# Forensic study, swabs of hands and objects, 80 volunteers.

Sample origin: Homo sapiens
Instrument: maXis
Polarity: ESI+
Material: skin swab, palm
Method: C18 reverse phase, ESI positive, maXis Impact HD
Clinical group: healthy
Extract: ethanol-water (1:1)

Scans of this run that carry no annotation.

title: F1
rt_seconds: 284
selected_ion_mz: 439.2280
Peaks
87.0062=165
99.0731=178
102.0681=170
131.0969=136
143.1044=165
146.0923=150
157.0822=153
177.1113=143
186.0440=183
189.1178=143
234.0587=143
240.2270=145
244.8895=160
248.1980=138
249.0726=141
257.2038=138
273.0692=145
288.1696=136
313.8617=158
321.2048=168
323.1494=145
343.7103=200
395.1928=143
418.1407=178
437.1636=145
437.1964=153
437.2331=284
439.2281=999

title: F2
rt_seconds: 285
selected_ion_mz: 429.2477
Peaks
109.0998=491
125.0937=596
133.1052=535
140.1002=543
189.1068=999
190.0922=570
230.0947=579
239.2912=473
251.1727=543
268.1119=587
271.1116=526
274.1740=473
294.2075=491
319.1346=552
369.2394=517
372.2709=570
375.2455=508
377.2274=500
381.2302=543
384.2441=552
390.6613=517
391.1737=552
395.2343=841
402.1188=482
411.1863=517
427.2071=675
427.2639=771
429.2509=745

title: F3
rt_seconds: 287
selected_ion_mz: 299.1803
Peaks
95.0864=265
101.0185=337
125.0902=281
129.0971=403
163.1135=414
165.1203=243
185.0854=292
209.1892=304
211.0969=260
226.1465=304
227.0622=309
229.1699=464
232.0225=281
237.1773=226
251.1381=326
257.1273=348
265.1678=254
266.0977=287
267.0909=243
276.1328=348
276.2517=315
277.1147=348
277.1412=276
277.2140=309
283.1601=364
289.1119=403
292.1483=254
299.1777=999

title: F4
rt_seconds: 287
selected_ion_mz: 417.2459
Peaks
110.1038=271
125.0939=243
129.0542=225
143.1060=228
189.1408=225
193.0721=221
203.1043=253
209.1633=221
213.1060=235
227.1281=999
228.1809=260
229.1383=467
245.1374=264
245.1665=235
256.7418=225
263.0776=225
275.1196=210
287.1480=210
293.1243=218
356.1786=228
367.9876=210
368.1936=210
371.1327=246
399.2278=296
399.3015=232
415.3488=225
415.6932=221
417.2448=314

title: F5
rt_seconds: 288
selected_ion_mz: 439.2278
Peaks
93.0542=168
99.0414=174
124.1249=177
127.1148=177
161.1038=220
177.0107=200
182.1304=177
189.1068=171
202.1081=185
206.0012=162
211.0736=206
217.9474=177
223.1668=162
251.1410=211
286.1583=159
289.7508=235
316.1407=174
318.2938=159
345.0935=171
347.1572=197
357.2371=185
368.1399=209
383.2003=159
393.7042=188
416.1591=159
423.2433=235
437.2587=209
439.2298=999

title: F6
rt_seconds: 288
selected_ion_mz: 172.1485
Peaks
97.0640=261
111.0707=70
113.1308=999
132.0042=226
136.1241=281
148.0232=236
148.9873=286
150.0130=286
153.0719=221
153.1162=206
154.1313=30
155.0631=191
158.9939=201
168.0270=276
170.1492=256

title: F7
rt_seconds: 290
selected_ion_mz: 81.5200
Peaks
79.0160=999

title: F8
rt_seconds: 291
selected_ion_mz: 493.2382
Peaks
89.0634=304
125.1002=249
163.0906=253
171.0970=217
187.1600=241
194.9743=225
203.1353=245
227.0658=249
228.0727=284
249.1153=628
287.1546=217
303.1962=225
305.1447=269
310.6720=261
335.1003=237
369.1691=245
372.1404=272
396.1852=280
436.1884=257
454.3887=217
455.1984=217
468.2905=280
475.2983=217
477.2964=225
478.3038=241
491.2608=336
491.2985=391
493.2451=999

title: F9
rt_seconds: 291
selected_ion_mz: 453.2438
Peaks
101.0604=380
117.0616=409
121.0415=333
178.1233=315
179.1089=415
209.1160=350
211.0592=409
226.1644=321
230.1459=321
237.0975=350
240.1314=397
245.0263=350
251.1569=374
251.1789=409
270.1860=321
271.1246=356
273.1249=321
279.1468=374
295.2278=315
304.1446=333
309.0868=397
324.0755=397
328.1680=368
391.1800=350
413.1556=345
438.0919=327
451.2599=409
453.2469=999

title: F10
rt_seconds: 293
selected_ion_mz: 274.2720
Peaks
97.9946=745
105.0533=656
118.0013=626
133.0662=641
134.0725=969
135.1103=865
149.0311=925
156.9876=790
180.0227=999
184.0943=626
190.0923=731
214.9149=507
221.1286=268
227.1072=731
229.2121=537
229.9862=701
230.1490=462
232.7559=477
235.0970=626
241.1523=462
244.1249=925
245.1354=239
251.8821=403
253.0224=865
272.1503=656

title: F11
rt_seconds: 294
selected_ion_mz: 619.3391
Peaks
170.1079=382
171.1057=502
211.0825=462
220.0540=354
227.1291=999
238.1151=434
247.1064=377
274.9845=457
293.1653=365
295.1837=371
300.1395=365
301.0908=428
307.1888=348
319.9450=365
395.1798=360
397.2031=434
413.2166=371
415.2314=474
415.2695=394
431.2266=354
431.2440=371
432.2219=354
440.0959=360
445.2990=360
457.2581=360
541.3307=405
599.3589=382
616.3522=360

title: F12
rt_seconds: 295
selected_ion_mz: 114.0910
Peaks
96.0796=191
114.0907=999
